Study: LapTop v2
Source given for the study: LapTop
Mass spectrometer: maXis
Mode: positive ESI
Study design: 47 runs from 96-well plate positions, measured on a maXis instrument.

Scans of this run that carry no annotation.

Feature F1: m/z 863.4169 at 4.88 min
117.0351=265,
133.0635=186,
137.0565=442,
137.0847=175,
143.1078=221,
145.0281=752,
149.0615=236,
153.0575=206,
163.0758=195,
175.0766=210,
177.0526=999,
178.0564=208,
203.0996=190,
283.0894=294,
305.1762=197,
415.2430=186,
550.3065=188,
860.5005=177

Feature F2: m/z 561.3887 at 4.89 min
93.0707=384,
111.0781=544,
125.0936=944,
153.0899=375,
157.0878=701,
171.1008=679,
189.1143=400,
213.1141=492,
227.1287=559,
249.1507=363,
335.1802=354,
355.2097=547,
373.2195=363,
377.2346=369,
447.2722=590,
541.3115=363,
543.3214=544,
559.3277=999

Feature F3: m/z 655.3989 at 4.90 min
125.0929=298,
145.0973=311,
149.0975=240,
167.0663=224,
184.0702=235,
185.0965=265,
227.1265=329,
291.1585=283,
339.2155=250,
423.2447=240,
437.2128=441,
455.2241=258,
456.2217=316,
467.2267=347,
593.3248=283,
610.3134=252,
653.3563=999,
653.4413=354

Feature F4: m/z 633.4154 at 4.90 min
109.0987=165,
125.0974=205,
163.1121=148,
171.1026=441,
191.1071=156,
227.1280=999,
228.1337=167,
265.1431=163,
335.2209=275,
391.2087=140,
397.2248=152,
415.2335=177,
419.2398=233,
445.2416=176,
569.3268=190,
577.3320=173,
616.4119=149,
631.3541=247

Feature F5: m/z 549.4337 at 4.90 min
97.0631=91,
137.0601=90,
151.0716=111,
177.0884=105,
185.1189=80,
193.1210=127,
207.0996=108,
223.1265=81,
249.1109=133,
249.1473=108,
267.1586=86,
351.2132=159,
363.1810=85,
531.3647=152,
546.3369=99,
547.2802=265,
547.3585=999,
547.4284=95

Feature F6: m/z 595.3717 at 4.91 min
111.0876=340,
127.1094=340,
161.1351=474,
163.1163=363,
165.0904=377,
167.1071=363,
193.1177=508,
209.0808=710,
211.0895=353,
237.1071=330,
249.1460=387,
267.1490=377,
279.1520=340,
351.2131=374,
407.2004=602,
409.2263=387,
435.1941=552,
593.3275=999

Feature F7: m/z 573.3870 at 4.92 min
123.0786=542,
125.0953=589,
149.0945=414,
151.0683=388,
181.1233=401,
189.1193=619,
193.1206=418,
227.1288=999,
245.1434=414,
261.1100=508,
369.2305=512,
413.2197=649,
419.2398=427,
435.2304=457,
461.2528=615,
555.3126=525,
570.3430=504,
571.3054=551

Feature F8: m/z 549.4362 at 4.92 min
97.1038=116,
107.0871=114,
125.0958=144,
133.0997=114,
171.1012=336,
172.1069=129,
193.1191=223,
217.1439=122,
227.1245=148,
245.1391=137,
249.1522=157,
333.1951=124,
363.2163=117,
387.2373=324,
407.1992=120,
431.2761=141,
530.3461=120,
547.3615=999

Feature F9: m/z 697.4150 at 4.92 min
107.0841=400,
109.0971=326,
171.1040=430,
175.1121=355,
193.0898=337,
227.1259=337,
283.1146=434,
283.1619=340,
367.2067=397,
383.1977=397,
481.2526=329,
509.2390=999,
510.2320=374,
569.2772=333,
621.3318=374,
693.3629=382,
695.3358=483,
695.3940=531

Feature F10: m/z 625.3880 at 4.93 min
52.9934=641,
64.9120=529,
125.0960=828,
139.0817=529,
147.0778=598,
151.1160=769,
207.1016=999,
211.1402=589,
249.1421=692,
301.1556=726,
352.2111=786,
437.2146=598,
439.2318=641,
451.2362=615,
495.2753=538,
622.3542=811,
622.4011=701,
623.3533=948

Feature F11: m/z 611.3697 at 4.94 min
91.0525=186,
107.0865=218,
121.0624=216,
125.0952=423,
145.1021=177,
149.1023=192,
157.0859=301,
171.1003=205,
197.0767=297,
211.0948=463,
213.1080=371,
227.1250=440,
381.1923=167,
423.1970=999,
424.1961=295,
437.2148=734,
438.2099=167,
609.3207=260

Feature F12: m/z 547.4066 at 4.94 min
97.1021=456,
121.1056=480,
125.0975=613,
135.0778=446,
137.0970=396,
153.0905=510,
171.1000=692,
193.1225=453,
217.1430=496,
227.1279=703,
249.1477=629,
265.1397=410,
291.1526=423,
295.1847=390,
307.1455=396,
359.2397=723,
387.2384=949,
545.3400=999

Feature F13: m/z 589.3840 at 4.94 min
97.0999=126,
111.0789=150,
125.0963=432,
139.0745=190,
153.0917=172,
157.0858=266,
171.1011=465,
213.1120=438,
227.1284=999,
228.1324=171,
365.1950=128,
383.2077=348,
384.2097=140,
397.2195=200,
401.2156=355,
402.2215=183,
415.2309=184,
553.3022=199

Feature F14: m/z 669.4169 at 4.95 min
125.0943=246,
153.0923=199,
171.1047=159,
184.0770=188,
211.0919=174,
227.1300=251,
245.1398=177,
251.1246=253,
267.1200=235,
353.2082=188,
365.2640=179,
405.2253=179,
423.1922=175,
437.2090=253,
479.2280=207,
481.2344=290,
667.3341=999,
667.4114=209

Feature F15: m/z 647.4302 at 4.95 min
93.0731=179,
97.0998=190,
125.0961=311,
133.1027=339,
139.0747=182,
163.1123=168,
171.1020=353,
191.1039=160,
213.1111=197,
227.1269=999,
253.1369=186,
377.2285=170,
383.2062=160,
397.2234=261,
423.2266=297,
459.2568=228,
519.3173=174,
645.3959=460

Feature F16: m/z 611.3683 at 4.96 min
97.1030=94,
107.0877=104,
125.0972=196,
149.0955=80,
157.0854=97,
171.1014=112,
197.0812=135,
211.0924=464,
213.1162=136,
227.1280=229,
401.2177=102,
415.2238=77,
423.1974=999,
424.1969=169,
425.2095=86,
437.2146=394,
438.2177=151,
609.3491=79

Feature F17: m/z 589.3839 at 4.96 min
97.1016=144,
107.0857=116,
125.0950=395,
135.0807=106,
139.0750=182,
153.0915=134,
157.0859=230,
171.1014=627,
213.1123=507,
227.1270=999,
228.1320=157,
245.1364=231,
383.2053=332,
397.2176=261,
401.2167=333,
415.2313=281,
553.2978=120,
571.3087=144

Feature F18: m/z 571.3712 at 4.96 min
107.0473=301,
107.0855=325,
121.0633=304,
121.1050=325,
123.1181=294,
125.0966=467,
165.0913=339,
167.1077=353,
171.0999=391,
181.1207=335,
203.1380=290,
211.1336=380,
227.1289=999,
235.1441=332,
245.1364=774,
293.2134=436,
557.3099=294,
569.3367=487

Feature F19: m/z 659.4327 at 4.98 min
97.1025=295,
107.0840=492,
125.0961=303,
153.0892=481,
163.1118=352,
171.1023=766,
173.0977=357,
189.1089=281,
209.1163=558,
213.1327=284,
227.1261=999,
245.1388=281,
265.1387=343,
266.1429=290,
415.2323=525,
435.2369=605,
453.2463=317,
657.3674=519

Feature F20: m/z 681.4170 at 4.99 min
125.0956=433,
147.0828=295,
147.1143=310,
171.0826=350,
171.1008=304,
175.1129=283,
184.0758=492,
211.0938=556,
227.1244=369,
267.1199=446,
309.1591=283,
437.2116=716,
493.2385=879,
495.2496=277,
679.3280=999,
679.3685=486,
679.4140=289,
679.4638=347

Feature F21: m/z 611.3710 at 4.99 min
117.0612=392,
121.0613=530,
125.0970=392,
137.1020=505,
165.0879=443,
171.1021=458,
209.1548=500,
211.0931=718,
269.1570=596,
283.1093=418,
405.2527=423,
423.1958=800,
423.2370=413,
424.1949=632,
424.2416=448,
437.2144=999,
438.2249=418,
609.3438=923

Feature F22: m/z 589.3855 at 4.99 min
97.1013=239,
111.0805=252,
139.0738=234,
153.0500=221,
153.0879=229,
171.1020=349,
179.1038=284,
213.1133=377,
227.1269=999,
231.1396=359,
245.1429=224,
275.2054=250,
375.2120=325,
397.2245=260,
401.2243=258,
443.2374=250,
587.3416=632,
587.3867=289

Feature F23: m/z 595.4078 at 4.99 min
107.0833=518,
125.0993=531,
173.1305=361,
185.1346=361,
193.1174=336,
249.1126=369,
293.1610=348,
306.0713=361,
337.1906=398,
349.2000=485,
351.2134=489,
352.2086=394,
379.2098=377,
407.2377=622,
409.2210=555,
495.2551=630,
575.3264=377,
593.3307=999

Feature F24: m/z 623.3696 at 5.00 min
97.0630=142,
97.0995=145,
107.0857=241,
119.0871=153,
125.0967=347,
171.1003=242,
173.1303=145,
209.0773=851,
211.0932=287,
227.1281=329,
323.1492=159,
415.2216=174,
435.1976=999,
436.2007=256,
437.2134=857,
438.2165=150,
620.3806=255,
621.3895=613

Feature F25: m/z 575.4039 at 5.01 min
97.0997=200,
107.0846=274,
125.0958=544,
153.0895=239,
171.1014=935,
172.1064=147,
193.1209=142,
227.1277=999,
228.1317=149,
245.1365=376,
293.2077=139,
369.2252=371,
387.2364=626,
397.2214=196,
415.2325=258,
539.3210=144,
557.3344=173,
573.3365=174

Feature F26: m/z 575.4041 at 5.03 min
97.1009=194,
107.0852=178,
109.1033=125,
125.0957=490,
126.1011=103,
153.0916=156,
171.1010=777,
172.1054=122,
227.1281=999,
228.1306=166,
245.1369=330,
293.2086=122,
369.2283=280,
387.2345=434,
397.2252=115,
415.2339=264,
539.3207=145,
557.3281=148

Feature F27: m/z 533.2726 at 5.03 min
133.0656=542,
157.0641=281,
165.0557=490,
167.0698=762,
180.0789=426,
185.0585=376,
189.0556=306,
191.0683=490,
192.0765=468,
203.0677=359,
209.0820=353,
224.1118=387,
295.1338=351,
319.1856=476,
323.1276=431,
435.2725=448,
531.2833=999,
531.3455=370

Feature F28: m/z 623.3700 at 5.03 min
125.0971=268,
139.0756=271,
145.0999=369,
195.0965=271,
209.0770=655,
227.1288=434,
251.1290=326,
309.1871=319,
410.2242=282,
435.1982=775,
436.1987=644,
437.2147=999,
438.2330=315,
453.2328=275,
455.2252=308,
619.3694=319,
620.3872=576,
621.3942=630

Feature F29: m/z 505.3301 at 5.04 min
94.0772=42,
105.0669=52,
107.0505=74,
119.0773=60,
143.0841=42,
165.1356=62,
176.1158=47,
209.1186=58,
249.1046=43,
299.1568=44,
317.1713=999,
318.1758=203,
346.2047=49,
363.2098=63,
363.2469=48,
485.3302=55,
503.3035=374,
505.3357=212

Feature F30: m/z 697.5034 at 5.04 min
95.0821=267,
135.0800=382,
153.0894=270,
177.1181=251,
191.1094=270,
227.1245=283,
231.1409=276,
251.1276=273,
293.1988=263,
369.1863=267,
436.2918=257,
491.3114=389,
508.2929=270,
509.3235=584,
694.3320=334,
694.4532=299,
695.3698=896,
695.4095=999
